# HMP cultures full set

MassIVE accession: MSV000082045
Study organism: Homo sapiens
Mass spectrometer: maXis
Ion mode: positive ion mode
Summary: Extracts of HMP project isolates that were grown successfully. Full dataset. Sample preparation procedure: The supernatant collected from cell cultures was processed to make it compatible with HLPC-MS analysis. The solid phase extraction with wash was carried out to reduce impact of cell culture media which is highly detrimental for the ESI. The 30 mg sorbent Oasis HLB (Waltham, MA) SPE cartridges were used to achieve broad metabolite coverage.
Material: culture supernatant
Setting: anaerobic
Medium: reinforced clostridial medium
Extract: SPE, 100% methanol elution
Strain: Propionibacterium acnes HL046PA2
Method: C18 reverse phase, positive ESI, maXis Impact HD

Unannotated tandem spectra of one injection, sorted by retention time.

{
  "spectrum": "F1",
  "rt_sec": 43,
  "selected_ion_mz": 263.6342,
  "peaks": [[84.042, 999], [85.047, 173], [86.097, 120], [102.051, 146], [110.070, 822], [111.052, 143], [118.084, 165], [138.053, 139], [166.060, 143], [183.128, 161], [188.005, 124], [199.111, 203], [200.899, 135], [227.115, 319], [228.109, 169], [249.187, 158], [251.152, 128], [254.949, 139]]
}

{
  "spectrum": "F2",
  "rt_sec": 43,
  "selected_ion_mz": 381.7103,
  "peaks": [[91.049, 314], [128.081, 143], [129.068, 207], [129.102, 187], [136.075, 999], [137.052, 187], [137.070, 219], [148.066, 171], [181.093, 235], [188.056, 199], [215.135, 179], [240.143, 191], [252.071, 649], [291.174, 159], [292.138, 155], [343.227, 541], [344.238, 155], [380.191, 207]]
}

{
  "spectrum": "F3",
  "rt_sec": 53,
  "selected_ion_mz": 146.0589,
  "peaks": [[91.053, 105], [98.033, 17], [100.076, 17], [103.013, 16], [104.007, 18], [116.055, 16], [117.057, 58], [118.037, 11], [118.063, 613], [119.065, 111], [127.039, 14], [128.044, 13], [129.954, 17], [140.080, 14], [146.058, 999]]
}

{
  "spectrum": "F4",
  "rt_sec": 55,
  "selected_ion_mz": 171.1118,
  "peaks": [[75.054, 47], [84.958, 134], [86.096, 130], [97.064, 70], [99.095, 49], [101.067, 30], [114.091, 71], [115.053, 181], [116.055, 64], [126.094, 26], [129.013, 26], [130.000, 35], [141.068, 44], [142.067, 31], [143.118, 42], [144.110, 26], [147.951, 38], [171.110, 999]]
}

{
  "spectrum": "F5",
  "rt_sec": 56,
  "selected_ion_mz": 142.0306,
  "peaks": [[84.961, 89], [90.947, 256], [97.965, 108], [99.017, 139], [101.001, 108], [101.017, 190], [107.952, 155], [111.948, 89], [113.960, 217], [115.055, 267], [115.976, 97], [116.057, 105], [117.066, 166], [118.940, 108], [124.019, 112], [124.072, 108], [131.965, 128], [142.031, 999]]
}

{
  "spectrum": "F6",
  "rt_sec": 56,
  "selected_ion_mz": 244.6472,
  "peaks": [[84.077, 88], [112.110, 48], [113.074, 57], [113.107, 50], [129.107, 76], [130.086, 55], [141.063, 160], [142.032, 52], [147.111, 64], [158.055, 53], [177.051, 50], [193.141, 76], [197.092, 999], [201.101, 95], [217.133, 110], [223.138, 48], [229.119, 64], [232.941, 48]]
}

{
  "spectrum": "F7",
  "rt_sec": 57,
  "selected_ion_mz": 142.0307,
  "peaks": [[95.084, 131], [100.020, 53], [101.014, 286], [106.943, 73], [113.962, 315], [115.048, 213], [125.946, 126], [125.985, 107], [131.977, 150], [140.047, 82], [142.029, 999]]
}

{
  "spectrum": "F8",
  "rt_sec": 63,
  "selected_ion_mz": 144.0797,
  "peaks": [[85.048, 33], [97.031, 48], [101.018, 34], [117.047, 38], [117.072, 33], [119.015, 44], [122.003, 31], [122.019, 33], [127.037, 40], [128.036, 40], [128.059, 55], [142.064, 74], [144.078, 999]]
}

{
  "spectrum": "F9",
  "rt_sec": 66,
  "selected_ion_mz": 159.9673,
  "peaks": [[110.029, 110], [113.955, 97], [113.982, 73], [117.931, 85], [118.057, 154], [126.041, 81], [127.041, 106], [130.062, 207], [131.973, 179], [141.106, 106], [142.019, 97], [142.987, 110], [143.014, 406], [143.076, 166], [144.010, 73], [144.082, 999], [147.960, 114], [148.967, 146]]
}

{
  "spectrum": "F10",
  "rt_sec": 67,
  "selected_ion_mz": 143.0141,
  "peaks": [[84.056, 49], [85.010, 60], [87.025, 52], [89.937, 58], [90.945, 69], [100.003, 66], [101.025, 66], [105.932, 75], [114.971, 95], [117.051, 72], [118.941, 81], [123.008, 112], [131.024, 101], [133.035, 58], [133.980, 112], [134.972, 58], [136.951, 60], [143.014, 999]]
}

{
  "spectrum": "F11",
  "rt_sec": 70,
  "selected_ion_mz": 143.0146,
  "peaks": [[82.038, 72], [84.961, 65], [90.940, 46], [106.942, 59], [107.952, 56], [112.957, 52], [113.959, 88], [115.020, 72], [118.945, 183], [124.956, 59], [125.020, 160], [127.040, 62], [130.031, 124], [130.964, 151], [131.027, 88], [131.970, 223], [131.986, 88], [143.012, 999]]
}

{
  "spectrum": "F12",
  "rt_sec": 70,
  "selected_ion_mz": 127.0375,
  "peaks": [[81.031, 89], [84.959, 392], [109.025, 238], [127.037, 999]]
}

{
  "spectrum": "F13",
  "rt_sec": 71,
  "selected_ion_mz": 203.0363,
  "peaks": [[117.063, 90], [127.036, 999], [128.099, 62], [132.076, 94], [146.057, 101], [152.059, 62], [153.103, 98], [166.091, 109], [181.097, 109], [181.950, 70], [187.082, 86], [188.064, 152], [197.109, 55], [203.037, 176]]
}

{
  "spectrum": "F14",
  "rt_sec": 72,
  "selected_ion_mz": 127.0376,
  "peaks": [[76.512, 122], [84.959, 538], [127.035, 999]]
}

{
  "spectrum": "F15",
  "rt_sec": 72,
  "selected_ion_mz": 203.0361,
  "peaks": [[108.080, 81], [115.051, 67], [120.078, 53], [127.000, 138], [127.036, 999], [128.038, 128], [133.040, 103], [144.068, 57], [146.062, 142], [159.079, 71], [160.087, 71], [164.118, 71], [188.073, 103]]
}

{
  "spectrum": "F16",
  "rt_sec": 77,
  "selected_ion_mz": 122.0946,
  "peaks": [[95.047, 83], [102.051, 87], [104.046, 136], [105.068, 999], [113.963, 178], [122.094, 303]]
}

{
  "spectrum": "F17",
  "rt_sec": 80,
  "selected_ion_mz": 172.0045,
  "peaks": [[84.955, 93], [91.054, 70], [92.900, 67], [113.035, 65], [113.099, 77], [114.087, 80], [115.055, 70], [121.001, 49], [135.043, 70], [146.028, 75], [149.025, 54], [150.011, 72], [150.949, 70], [153.992, 119], [154.085, 57], [157.011, 65], [161.044, 77], [172.006, 999]]
}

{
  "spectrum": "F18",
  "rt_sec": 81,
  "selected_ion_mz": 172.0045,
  "peaks": [[111.112, 63], [111.987, 135], [115.068, 69], [126.035, 86], [127.036, 161], [129.992, 201], [130.022, 63], [131.916, 72], [143.118, 63], [148.024, 86], [149.042, 98], [153.997, 55], [157.028, 49], [172.006, 999]]
}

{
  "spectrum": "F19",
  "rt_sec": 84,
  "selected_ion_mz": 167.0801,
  "peaks": [[81.054, 48], [84.958, 293], [84.974, 78], [86.961, 73], [98.094, 58], [102.979, 80], [121.076, 110], [122.078, 120], [125.978, 60], [126.068, 68], [137.106, 80], [139.122, 63], [143.073, 70], [144.015, 63], [149.075, 218], [150.067, 50], [153.021, 53], [167.079, 999]]
}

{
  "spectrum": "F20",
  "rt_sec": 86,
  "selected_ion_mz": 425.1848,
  "peaks": [[127.085, 60], [136.078, 76], [144.083, 80], [155.077, 72], [162.066, 56], [180.076, 57], [189.084, 76], [190.058, 152], [235.086, 190], [265.162, 48], [272.184, 53], [292.091, 53], [323.653, 53], [334.652, 55], [343.164, 63], [343.653, 202], [344.168, 55], [425.183, 999]]
}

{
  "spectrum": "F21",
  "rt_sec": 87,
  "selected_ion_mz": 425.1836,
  "peaks": [[96.047, 148], [120.075, 173], [136.078, 110], [208.085, 96], [224.035, 121], [235.078, 211], [335.082, 93], [335.158, 96], [343.167, 129], [343.656, 209], [344.652, 93], [370.154, 93], [388.145, 129], [388.172, 93], [392.200, 176], [394.233, 93], [402.180, 145], [425.181, 999]]
}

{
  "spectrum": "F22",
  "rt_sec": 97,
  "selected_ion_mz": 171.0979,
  "peaks": [[84.959, 135], [102.970, 76], [122.039, 70], [130.009, 130], [133.061, 43], [148.022, 29], [150.015, 40], [171.098, 999]]
}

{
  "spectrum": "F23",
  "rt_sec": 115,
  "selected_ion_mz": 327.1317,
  "peaks": [[86.096, 78], [107.047, 285], [110.069, 84], [114.039, 75], [116.069, 77], [119.049, 80], [136.074, 999], [137.079, 125], [185.166, 116], [193.097, 77], [221.092, 91], [259.074, 121], [299.132, 141], [300.142, 139], [303.060, 146], [305.113, 112], [325.097, 91], [327.136, 655]]
}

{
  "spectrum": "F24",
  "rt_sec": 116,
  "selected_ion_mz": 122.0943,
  "peaks": [[77.038, 77], [79.055, 44], [105.069, 999], [106.073, 152], [113.964, 58], [122.091, 340]]
}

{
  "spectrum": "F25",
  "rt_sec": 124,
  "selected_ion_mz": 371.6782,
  "peaks": [[84.043, 130], [84.078, 149], [86.093, 218], [102.051, 126], [110.071, 338], [113.086, 149], [118.064, 152], [130.045, 139], [136.074, 999], [148.058, 341], [157.108, 190], [159.092, 133], [197.124, 190], [205.101, 126], [227.140, 209], [252.141, 133], [320.175, 136], [341.857, 142]]
}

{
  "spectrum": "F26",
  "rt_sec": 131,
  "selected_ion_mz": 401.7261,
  "peaks": [[84.080, 363], [129.101, 162], [130.048, 94], [136.064, 204], [136.069, 182], [147.075, 288], [181.133, 49], [183.148, 73], [226.119, 41], [227.102, 140], [233.126, 56], [244.128, 999], [245.129, 90], [261.123, 89], [281.196, 101], [299.207, 188], [300.210, 51], [396.260, 109]]
}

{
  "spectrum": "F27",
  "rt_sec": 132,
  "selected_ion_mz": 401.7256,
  "peaks": [[84.080, 374], [129.100, 196], [130.049, 110], [136.061, 946], [147.074, 317], [155.118, 53], [181.132, 98], [182.129, 59], [183.148, 63], [213.014, 106], [227.102, 180], [233.128, 92], [244.128, 999], [245.130, 102], [261.121, 121], [281.196, 67], [299.206, 237], [396.262, 129]]
}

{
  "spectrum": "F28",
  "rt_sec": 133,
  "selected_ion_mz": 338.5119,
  "peaks": [[84.080, 289], [104.051, 98], [110.070, 659], [120.079, 117], [129.101, 221], [130.084, 126], [147.111, 205], [217.130, 122], [226.127, 246], [226.149, 98], [240.126, 180], [244.165, 999], [245.127, 100], [245.166, 106], [266.161, 111], [274.152, 102], [298.153, 143], [312.152, 134]]
}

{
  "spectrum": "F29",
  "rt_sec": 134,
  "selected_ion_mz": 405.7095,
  "peaks": [[84.079, 119], [86.094, 150], [91.052, 115], [119.047, 100], [120.079, 210], [129.101, 374], [130.049, 110], [136.073, 999], [137.078, 89], [147.043, 173], [147.073, 174], [181.096, 118], [213.014, 66], [239.149, 61], [244.127, 390], [371.212, 74], [404.136, 67], [405.712, 71]]
}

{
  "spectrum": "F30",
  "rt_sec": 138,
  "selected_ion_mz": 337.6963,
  "peaks": [[84.043, 122], [84.079, 505], [86.059, 914], [86.095, 632], [104.052, 119], [110.069, 225], [112.087, 131], [116.068, 999], [120.078, 265], [129.100, 301], [132.102, 228], [136.075, 860], [181.136, 108], [186.134, 104], [244.168, 113], [261.124, 123], [299.207, 468], [302.169, 114]]
}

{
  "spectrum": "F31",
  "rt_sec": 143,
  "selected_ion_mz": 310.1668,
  "peaks": [[84.080, 202], [86.095, 51], [104.051, 959], [105.053, 60], [106.047, 56], [120.079, 312], [129.101, 139], [130.086, 78], [147.112, 134], [217.133, 173], [218.137, 33], [226.154, 64], [244.165, 999], [245.146, 176], [245.167, 155], [286.167, 98], [300.172, 39], [310.169, 32]]
}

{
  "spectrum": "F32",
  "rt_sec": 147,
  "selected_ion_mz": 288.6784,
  "peaks": [[83.060, 44], [86.095, 254], [87.099, 28], [93.043, 22], [110.070, 999], [111.071, 32], [116.069, 755], [117.073, 61], [138.064, 46], [161.108, 29], [178.132, 227], [183.144, 24], [206.126, 29], [221.151, 19], [223.154, 418], [224.159, 59], [251.150, 425], [252.152, 75]]
}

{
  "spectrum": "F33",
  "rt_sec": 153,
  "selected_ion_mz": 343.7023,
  "peaks": [[86.095, 49], [112.086, 122], [120.079, 110], [127.085, 99], [142.097, 329], [155.081, 87], [156.094, 188], [157.107, 55], [169.107, 185], [183.150, 43], [185.165, 41], [186.135, 151], [197.103, 91], [214.129, 326], [217.133, 61], [229.154, 999], [230.156, 121], [311.181, 107]]
}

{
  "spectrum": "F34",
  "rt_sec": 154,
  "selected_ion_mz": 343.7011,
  "peaks": [[86.096, 162], [112.084, 132], [120.080, 151], [127.085, 95], [142.096, 390], [155.081, 96], [156.093, 170], [169.108, 160], [183.109, 54], [183.149, 61], [186.134, 161], [197.102, 67], [211.142, 54], [214.128, 281], [217.130, 52], [229.153, 999], [230.155, 144], [311.183, 103]]
}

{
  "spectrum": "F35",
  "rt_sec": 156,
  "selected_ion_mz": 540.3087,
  "peaks": [[86.096, 253], [120.080, 72], [141.102, 92], [155.117, 143], [183.114, 72], [183.149, 154], [195.113, 50], [200.139, 588], [201.142, 56], [211.145, 69], [215.139, 999], [216.143, 106], [228.133, 173], [308.195, 79], [336.155, 95], [409.242, 64], [417.739, 70], [537.301, 53]]
}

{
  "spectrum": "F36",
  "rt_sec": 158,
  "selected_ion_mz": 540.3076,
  "peaks": [[84.043, 60], [86.096, 345], [110.069, 81], [120.080, 92], [141.101, 75], [155.116, 159], [183.148, 167], [200.138, 711], [201.140, 88], [211.144, 73], [215.138, 999], [216.143, 149], [228.133, 170], [308.193, 94], [316.183, 73], [409.245, 59], [417.737, 108], [418.244, 91]]
}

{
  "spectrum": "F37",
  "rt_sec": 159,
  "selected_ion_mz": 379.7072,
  "peaks": [[84.043, 167], [102.053, 463], [118.085, 999], [120.079, 286], [143.116, 621], [171.112, 415], [183.111, 115], [199.107, 223], [217.133, 790], [218.136, 119], [227.101, 457], [229.118, 274], [245.128, 709], [268.164, 592], [316.163, 105], [326.170, 190], [344.182, 648], [345.185, 130]]
}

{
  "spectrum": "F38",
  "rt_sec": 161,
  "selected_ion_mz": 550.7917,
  "peaks": [[86.096, 41], [116.069, 55], [120.080, 76], [127.085, 49], [133.059, 44], [136.075, 284], [155.080, 170], [183.147, 103], [213.087, 71], [217.133, 144], [230.113, 999], [231.115, 104], [235.143, 172], [245.128, 77], [263.138, 94], [337.223, 126], [360.192, 43], [365.217, 205]]
}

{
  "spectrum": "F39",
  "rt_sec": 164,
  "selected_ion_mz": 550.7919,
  "peaks": [[86.095, 42], [120.079, 47], [127.085, 46], [133.060, 49], [136.074, 261], [155.080, 168], [183.148, 74], [213.085, 93], [217.133, 106], [230.113, 999], [231.114, 105], [235.143, 161], [245.128, 90], [252.133, 41], [263.138, 82], [337.222, 109], [365.217, 162], [366.219, 52]]
}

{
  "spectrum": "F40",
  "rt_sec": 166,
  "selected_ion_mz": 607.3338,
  "peaks": [[86.095, 73], [120.079, 61], [133.060, 45], [136.075, 177], [155.080, 136], [183.147, 101], [185.164, 109], [213.086, 92], [213.159, 117], [217.131, 119], [230.112, 999], [231.115, 105], [245.126, 58], [252.134, 46], [337.223, 71], [365.219, 100], [376.222, 42], [594.325, 71]]
}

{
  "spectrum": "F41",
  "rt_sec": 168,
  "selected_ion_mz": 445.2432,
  "peaks": [[86.095, 55], [120.078, 134], [127.085, 142], [136.074, 999], [137.078, 117], [155.079, 162], [217.133, 245], [229.154, 539], [230.157, 98], [235.143, 533], [236.148, 64], [245.129, 187], [263.138, 221], [286.176, 102], [383.228, 561], [384.231, 129], [399.201, 288], [400.205, 84]]
}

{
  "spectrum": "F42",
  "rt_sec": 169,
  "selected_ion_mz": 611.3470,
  "peaks": [[84.043, 60], [86.096, 238], [101.071, 46], [120.079, 137], [126.054, 49], [169.132, 309], [195.112, 50], [197.127, 331], [198.132, 47], [217.132, 107], [245.113, 999], [246.114, 117], [295.189, 67], [296.196, 157], [342.181, 134], [395.266, 126], [455.263, 63], [583.322, 133]]
}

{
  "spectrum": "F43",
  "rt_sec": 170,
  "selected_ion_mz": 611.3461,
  "peaks": [[86.094, 265], [120.079, 294], [126.053, 122], [169.132, 236], [171.148, 208], [195.111, 115], [197.127, 294], [199.143, 366], [217.132, 223], [227.100, 133], [245.113, 999], [246.116, 121], [296.196, 146], [342.179, 173], [344.179, 340], [395.266, 121], [455.266, 137], [583.324, 246]]
}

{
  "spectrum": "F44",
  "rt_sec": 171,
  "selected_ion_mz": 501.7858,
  "peaks": [[86.095, 519], [120.079, 160], [127.086, 114], [136.074, 551], [155.080, 256], [183.150, 102], [185.164, 555], [213.158, 355], [217.133, 235], [229.154, 999], [230.158, 84], [245.127, 222], [261.122, 91], [286.176, 156], [376.220, 89], [383.229, 541], [399.200, 232], [408.188, 70]]
}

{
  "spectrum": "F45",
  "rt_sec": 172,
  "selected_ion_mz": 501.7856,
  "peaks": [[86.095, 502], [120.079, 311], [127.086, 182], [136.075, 680], [155.081, 227], [185.164, 627], [213.158, 456], [214.162, 82], [217.131, 261], [229.154, 999], [230.160, 114], [245.123, 131], [286.175, 268], [376.219, 79], [383.227, 536], [399.203, 198], [408.189, 100], [473.273, 92]]
}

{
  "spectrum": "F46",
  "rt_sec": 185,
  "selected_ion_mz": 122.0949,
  "peaks": [[79.043, 67], [79.053, 52], [103.052, 49], [104.057, 54], [105.069, 999], [106.073, 59], [107.002, 27], [122.093, 118]]
}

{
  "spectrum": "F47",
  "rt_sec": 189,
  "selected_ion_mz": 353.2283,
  "peaks": [[91.056, 80], [103.056, 90], [105.069, 74], [110.060, 80], [136.985, 96], [139.058, 84], [160.946, 99], [194.119, 74], [213.046, 90], [216.991, 93], [242.181, 77], [255.020, 127], [259.148, 77], [261.031, 87], [264.048, 77], [264.165, 90], [269.010, 96], [353.229, 999]]
}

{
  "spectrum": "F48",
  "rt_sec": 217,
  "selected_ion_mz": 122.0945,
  "peaks": [[79.056, 68], [98.973, 107], [103.045, 125], [105.045, 100], [105.068, 999], [106.070, 75], [122.097, 330]]
}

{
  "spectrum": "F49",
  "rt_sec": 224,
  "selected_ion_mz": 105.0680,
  "peaks": [[96.007, 114], [97.994, 62], [105.069, 999]]
}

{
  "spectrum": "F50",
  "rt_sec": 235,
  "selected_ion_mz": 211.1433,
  "peaks": [[84.961, 47], [86.096, 132], [98.058, 93], [114.088, 49], [130.130, 78], [130.889, 72], [131.989, 60], [135.095, 60], [138.128, 103], [154.072, 58], [155.156, 45], [167.060, 47], [183.146, 49], [192.100, 56], [193.067, 60], [193.104, 45], [193.122, 60], [211.141, 999]]
}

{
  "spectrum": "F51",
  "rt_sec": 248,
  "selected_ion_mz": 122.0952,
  "peaks": [[90.940, 59], [105.069, 999], [106.070, 59], [122.097, 152]]
}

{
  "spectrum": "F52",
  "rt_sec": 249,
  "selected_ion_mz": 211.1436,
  "peaks": [[94.067, 28], [98.056, 63], [114.090, 83], [114.949, 61], [117.067, 52], [124.118, 50], [131.923, 90], [138.130, 61], [143.997, 28], [145.104, 52], [153.069, 48], [154.079, 48], [155.151, 57], [168.130, 63], [183.147, 162], [184.150, 31], [194.121, 85], [211.141, 999]]
}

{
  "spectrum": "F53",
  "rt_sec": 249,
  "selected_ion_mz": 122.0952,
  "peaks": [[79.053, 56], [103.053, 108], [105.068, 999], [122.096, 473]]
}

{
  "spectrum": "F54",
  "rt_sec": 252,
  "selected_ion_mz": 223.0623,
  "peaks": [[114.937, 305], [131.001, 169], [137.008, 195], [144.003, 212], [156.985, 262], [164.048, 381], [171.012, 279], [177.099, 195], [180.980, 127], [190.088, 220], [191.005, 161], [199.992, 186], [200.963, 186], [201.004, 186], [206.831, 161], [207.035, 601], [209.010, 347], [223.066, 999]]
}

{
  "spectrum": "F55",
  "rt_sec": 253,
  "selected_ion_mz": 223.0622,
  "peaks": [[132.956, 568], [145.010, 465], [149.126, 551], [164.931, 448], [164.985, 413], [168.032, 293], [177.052, 517], [177.095, 448], [180.066, 482], [183.994, 310], [184.983, 448], [191.004, 947], [198.944, 413], [199.084, 620], [207.030, 879], [209.006, 999], [210.015, 379], [217.001, 465]]
}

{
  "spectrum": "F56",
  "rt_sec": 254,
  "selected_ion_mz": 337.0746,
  "peaks": [[99.985, 91], [159.113, 103], [180.961, 50], [194.997, 70], [199.843, 107], [240.133, 83], [259.106, 157], [262.908, 107], [290.897, 99], [293.027, 87], [293.093, 66], [297.032, 103], [317.066, 95], [318.200, 87], [331.068, 91], [331.111, 145], [335.079, 66], [337.073, 999]]
}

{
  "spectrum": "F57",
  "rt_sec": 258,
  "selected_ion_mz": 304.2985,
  "peaks": [[91.053, 232], [92.055, 110], [102.969, 135], [107.050, 139], [150.919, 94], [171.053, 98], [178.018, 122], [192.988, 90], [212.238, 501], [213.226, 90], [223.018, 155], [230.069, 130], [236.054, 102], [245.054, 139], [245.099, 82], [273.961, 118], [275.906, 94], [304.296, 999]]
}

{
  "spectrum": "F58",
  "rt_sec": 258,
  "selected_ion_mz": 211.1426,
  "peaks": [[86.096, 110], [123.091, 44], [152.104, 44], [153.062, 32], [154.078, 54], [155.095, 50], [155.171, 54], [165.988, 38], [169.083, 58], [183.147, 88], [211.141, 999]]
}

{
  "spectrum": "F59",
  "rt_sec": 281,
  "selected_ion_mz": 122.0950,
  "peaks": [[79.054, 156], [99.941, 126], [103.054, 160], [105.068, 999], [122.094, 656]]
}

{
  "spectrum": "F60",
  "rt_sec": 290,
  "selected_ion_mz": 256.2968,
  "peaks": [[86.105, 136], [114.954, 132], [118.979, 94], [119.052, 111], [126.978, 98], [163.142, 85], [178.983, 77], [179.989, 72], [195.138, 153], [211.150, 115], [213.002, 72], [214.995, 136], [225.042, 170], [256.298, 999]]
}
